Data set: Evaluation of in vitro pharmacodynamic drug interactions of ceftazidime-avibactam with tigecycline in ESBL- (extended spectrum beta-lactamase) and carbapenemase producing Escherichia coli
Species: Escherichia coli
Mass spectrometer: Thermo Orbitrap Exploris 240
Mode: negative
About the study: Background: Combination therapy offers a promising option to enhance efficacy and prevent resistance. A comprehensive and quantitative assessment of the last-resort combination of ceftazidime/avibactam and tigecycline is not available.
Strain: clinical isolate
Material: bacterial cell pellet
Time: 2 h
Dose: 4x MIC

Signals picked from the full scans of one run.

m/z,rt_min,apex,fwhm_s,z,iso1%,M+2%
565.5201,0.74,9.1e5,3,-,-,-
668.4305,0.74,5.3e5,2,-,-,-
246.1499,0.74,4.8e5,4,-,-,-
595.5668,0.74,4.3e5,4,-,-,-
317.2698,0.74,4.2e5,4,-,-,-
387.2756,0.74,3.9e5,6,-,-,-
225.1497,0.74,3.8e5,10,-,-,-
199.1340,0.74,3.7e5,6,-,-,-
408.2062,0.74,3.4e5,7,-,-,-
259.2279,0.74,3.3e5,3,-,-,-
208.0980,0.74,3.1e5,4,-,-,-
333.2089,0.74,2.9e5,7,-,-,-
194.0823,0.74,2.9e5,3,-,-,-
425.2582,0.75,1.8e6,4,1,21,-
379.2527,0.75,1.7e6,4,1,17,-
539.5044,0.75,1.5e6,6,1,35,-
397.2272,0.75,1.5e6,4,-,-,-
567.5358,0.75,9.9e5,3,1,50,-
191.1079,0.75,9.5e5,3,-,-,-
254.1399,0.75,9.3e5,4,-,-,-
469.2843,0.75,7.7e5,4,-,-,-
240.0594,0.75,6.4e5,7,-,-,-
432.2792,0.75,5.9e5,6,-,-,-
70.8167,0.75,5.4e5,4,-,-,-
63.8084,0.75,5.3e5,5,-,-,-
686.4193,0.75,5.1e5,3,-,-,-
426.2169,0.75,4.4e5,6,-,-,-
315.2540,0.75,3.9e5,8,-,-,-
553.5201,0.75,3.9e5,4,-,-,-
154.0637,0.75,3.4e5,3,-,-,-
375.2755,0.75,2.9e5,4,-,-,-
317.2332,0.75,2.8e5,6,-,-,-
373.2598,0.75,2.7e5,6,-,-,-
345.2288,0.75,2.6e5,9,-,-,-
351.2213,0.76,2.1e6,4,1,11,-
249.1497,0.76,1.4e6,4,-,-,-
441.2529,0.76,1.0e6,3,-,-,-
537.4889,0.76,9.9e5,5,1,39,-
353.3065,0.76,7.6e5,6,-,-,-
377.2370,0.76,7.3e5,4,-,-,-
333.2648,0.76,5.6e5,3,-,-,-
314.1612,0.76,5.5e5,6,-,-,-
177.0922,0.76,4.9e5,6,-,-,-
363.2212,0.76,4.5e5,4,-,-,-
513.3103,0.76,4.0e5,5,-,-,-
355.3221,0.76,4.0e5,6,-,-,-
341.2701,0.76,3.7e5,4,-,-,-
334.1773,0.76,3.5e5,4,-,-,-
331.2126,0.76,2.9e5,6,-,-,-
224.0281,0.76,2.8e5,8,-,-,-
329.2336,0.76,2.6e5,9,-,-,-
183.0108,0.76,2.1e5,4,-,-,-
630.4846,0.77,1.7e6,5,1,43,-
179.1079,0.77,9.8e5,4,-,-,-
277.2174,0.77,9.3e5,6,-,-,-
206.1188,0.77,8.2e5,3,-,-,-
509.4578,0.77,7.5e5,4,1,33,-
512.4768,0.77,4.1e5,4,-,-,-
197.1184,0.77,3.1e5,7,-,-,-
341.3065,0.77,3.0e5,8,-,-,-
225.1133,0.77,2.8e5,8,-,-,-
238.1449,0.77,2.4e5,4,-,-,-
118.9042,0.79,2.3e6,11,-,-,-
169.0871,0.79,1.2e6,5,-,-,-
120.9013,0.79,7.6e5,11,-,-,-
461.2943,0.79,5.3e5,6,-,-,-
327.1910,0.79,5.3e5,3,-,-,-
329.0306,0.79,4.9e5,4,-,-,-
275.2228,0.79,4.6e5,5,-,-,-
163.0766,0.79,4.3e5,4,-,-,-
195.0776,0.79,3.8e5,4,-,-,-
398.2303,0.79,3.1e5,4,-,-,-
178.1240,0.79,2.9e5,4,-,-,-
323.1685,0.79,2.7e5,4,-,-,-
337.2365,0.79,2.7e5,4,-,-,-
285.1708,0.79,2.4e5,8,-,-,-
301.2386,0.79,2.4e5,4,-,-,-
523.4734,0.79,1.9e5,3,-,-,-
201.0139,0.80,7.9e5,5,-,-,-
233.0820,0.80,7.2e5,5,-,-,-
325.2748,0.80,5.0e5,6,-,-,-
349.2054,0.80,3.2e5,6,-,-,-
283.1553,0.80,3.1e5,3,-,-,-
183.1389,0.80,3.0e5,7,-,-,-
352.2135,0.80,2.6e5,6,-,-,-
483.4421,0.80,2.5e5,4,-,-,-
393.2682,0.80,2.4e5,8,-,-,-
311.2593,0.80,2.3e5,6,-,-,-
63.3049,0.80,1.7e5,3,-,-,-
247.1704,0.81,6.0e5,7,-,-,-
628.4692,0.81,3.8e5,4,-,-,-
347.2078,0.81,3.7e5,4,-,-,-
226.1815,0.81,3.1e5,4,-,-,-
286.2025,0.81,2.6e5,4,-,-,-
251.2019,0.81,2.3e5,3,-,-,-
333.2287,0.81,2.1e5,4,-,-,-
301.2023,0.81,2.1e5,3,-,-,-
290.1973,0.81,2.0e5,4,-,-,-
602.4534,0.81,2.0e5,4,-,-,-
315.2177,0.81,1.8e5,6,-,-,-
